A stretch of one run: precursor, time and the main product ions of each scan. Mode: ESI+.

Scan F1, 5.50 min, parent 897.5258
489.229 100
490.231 38
491.234 37
431.271 35
432.275 26
897.513 12
861.540 6
840.567 6
193.077 5
427.322 5
488.227 5
433.280 5
453.261 5
443.238 5
471.242 5
841.559 4
233.118 4
487.207 4
181.079 4
355.185 4
596.185 4
840.505 4
249.107 4
839.547 4

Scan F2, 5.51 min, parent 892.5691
431.281 100
839.549 21
432.284 19
489.203 13
840.541 11
449.287 9
290.841 6
167.104 6
493.217 6
429.254 5
856.518 5
131.066 5
193.116 5
425.141 5
447.220 5
449.253 5
763.043 5
487.960 5
487.064 5
275.102 5
433.276 5

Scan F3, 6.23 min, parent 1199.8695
415.279 100
807.572 83
808.576 45
416.283 24
433.291 15
809.580 12
434.297 4
417.286 3

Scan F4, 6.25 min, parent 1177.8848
785.587 100
357.276 98
786.590 70
375.286 49
358.279 27
787.593 18
376.290 13
767.576 12
768.580 7
393.296 7
359.283 3

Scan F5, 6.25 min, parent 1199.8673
415.281 100
807.576 91
808.578 50
416.284 27
433.291 17
809.581 12
434.295 4
417.287 4

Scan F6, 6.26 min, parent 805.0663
415.281 100
416.285 17
433.291 16
357.278 9
410.325 6
434.294 4
608.921 4

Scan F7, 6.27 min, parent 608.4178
357.279 100
358.280 26
449.253 10
339.264 9
189.162 7
251.125 6
243.208 6
431.245 6
237.109 6
359.293 6
193.124 5
599.412 5
157.082 4
261.183 4
221.158 4
181.120 4
123.039 4
249.187 4
151.152 4
220.066 4
309.090 4
403.268 4
297.262 4
385.184 4
345.160 3
187.148 3
235.167 3
323.133 3

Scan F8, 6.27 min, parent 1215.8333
823.541 100
824.549 40
431.256 35
825.543 16
432.256 12
826.560 5
433.262 3

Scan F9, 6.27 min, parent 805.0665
415.281 100
416.284 18
433.292 16
357.278 8
410.325 6
375.287 4

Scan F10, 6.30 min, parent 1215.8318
823.535 100
824.537 54
431.251 38
825.547 15
432.254 13
826.537 4
1215.850 4
433.261 4

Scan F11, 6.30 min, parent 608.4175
357.277 100
358.279 36
467.261 9
449.250 8
431.250 7
309.124 7
321.245 5
395.193 5
414.266 5
608.409 5
197.080 5
195.137 4
359.280 4
432.241 4
340.252 4
412.267 4
201.173 4
241.190 4
353.226 4
402.254 4
403.778 4
581.389 3
329.171 3
339.265 3
196.134 3
215.123 3
123.116 3

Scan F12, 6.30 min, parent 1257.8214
473.235 100
474.239 31
475.235 31
865.526 29
866.532 15
867.539 13
476.232 11
807.562 4
868.520 3
415.278 3

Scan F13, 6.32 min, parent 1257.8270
473.238 100
475.236 31
865.531 25
474.243 19
866.534 16
867.529 9
476.238 8
868.533 4
829.560 4

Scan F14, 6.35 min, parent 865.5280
473.244 100
475.238 45
474.240 26
476.231 13
437.263 11
471.218 10
283.116 7
204.079 7
627.402 6
223.131 6
261.065 6
277.153 6
303.155 6
491.322 6
209.074 5
341.165 5
409.196 5
826.548 5
296.151 5
82.941 5
132.095 5
115.071 5
213.045 5

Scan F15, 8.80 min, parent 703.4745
184.072 100
703.474 75
391.243 15
335.216 13
185.073 7
336.217 4

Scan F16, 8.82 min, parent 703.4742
703.478 100
184.072 70
335.217 19
391.244 9
185.077 4
563.510 3
336.214 3

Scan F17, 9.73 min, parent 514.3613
124.085 100
123.040 24
237.111 12
255.121 11
149.021 11
181.082 10
150.025 10
328.188 8
136.087 8
298.876 8
123.093 7
127.079 7
249.142 7
267.077 7
195.101 7
137.055 7
193.079 7
197.117 7
342.988 7
167.033 6
253.104 6
113.058 6
514.365 6
266.144 6
209.074 6
153.088 6
97.063 6
327.134 6

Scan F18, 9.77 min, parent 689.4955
689.498 100
335.218 25
237.105 16
385.180 15
299.145 15
193.081 13
295.110 11
195.100 11
183.058 11
179.103 10
235.128 9
121.059 9
297.167 9
223.085 8
321.097 8
239.090 8
196.076 7
297.120 7
413.268 7
309.174 6
184.069 6
277.150 6
191.108 6
253.103 6
181.082 6
98.035 6
211.093 6
251.141 6

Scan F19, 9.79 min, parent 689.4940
689.493 100
335.220 15
297.166 12
391.234 9
329.158 8
181.083 8
209.073 7
297.123 7
221.113 7
336.222 6
195.091 5
255.122 5
237.106 5
153.052 4
341.147 4
137.052 4
184.079 4
385.184 4
223.093 4
267.119 4
387.219 4
239.126 3
269.133 3
221.148 3
312.149 3
87.041 3
354.177 3
413.256 3

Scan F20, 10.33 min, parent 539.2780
282.280 100
209.076 20
283.284 17
157.086 17
223.092 16
293.138 14
181.083 13
139.114 13
195.099 12
237.144 12
123.040 12
180.111 11
279.121 11
193.082 10
349.200 10
295.162 10
125.127 10
121.099 9
113.058 9
281.287 9
197.075 9
263.161 9
144.089 8
239.082 8
121.061 8
309.160 8
100.110 8
167.030 7

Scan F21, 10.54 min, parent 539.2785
282.277 100
283.283 21
281.293 15
193.082 12
95.084 11
281.137 8
137.054 8
165.048 7
195.100 7
235.127 7
223.094 6
191.071 6
209.077 5
299.301 5
109.098 5
123.117 5
179.071 4
291.158 4
221.117 4
284.279 4
253.145 4
141.096 4
239.092 4
294.131 4
295.111 4
309.129 4
238.073 4
277.144 4

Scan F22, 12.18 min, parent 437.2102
193.081 100
123.039 74
435.201 53
181.081 48
209.076 46
307.147 45
435.229 41
251.122 41
179.067 40
191.066 39
207.099 38
309.125 36
435.258 36
435.307 35
195.097 33
137.055 31
177.090 30
237.108 29
163.073 28
223.094 28
221.113 27
267.116 27
265.101 26
251.084 24
253.105 21
263.122 21
97.062 21
309.164 21

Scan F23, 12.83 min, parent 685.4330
685.440 100
197.073 17
137.057 16
323.149 14
329.158 13
223.090 12
251.118 12
121.058 12
181.064 11
123.038 10
387.171 10
177.086 9
209.082 8
237.097 8
207.097 8
253.097 8
397.150 7
239.096 7
367.170 7
369.226 7
255.118 7
423.191 7
138.061 7
237.116 7
309.138 7
183.077 6
383.211 6
401.338 6

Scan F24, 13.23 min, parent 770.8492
226.949 100
362.921 24
430.911 18
227.951 6
158.961 6
184.072 5
294.923 4
296.010 4
566.877 4
703.080 4
164.076 3
151.147 3

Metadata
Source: Mus musculus
Mass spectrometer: maXis
Preparation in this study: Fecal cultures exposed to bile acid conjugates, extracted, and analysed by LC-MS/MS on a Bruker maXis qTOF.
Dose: 25 uM
Method: LC-MS maXis
Material: fecal culture
Treatment: Tyr-conjugated bile acid
Study: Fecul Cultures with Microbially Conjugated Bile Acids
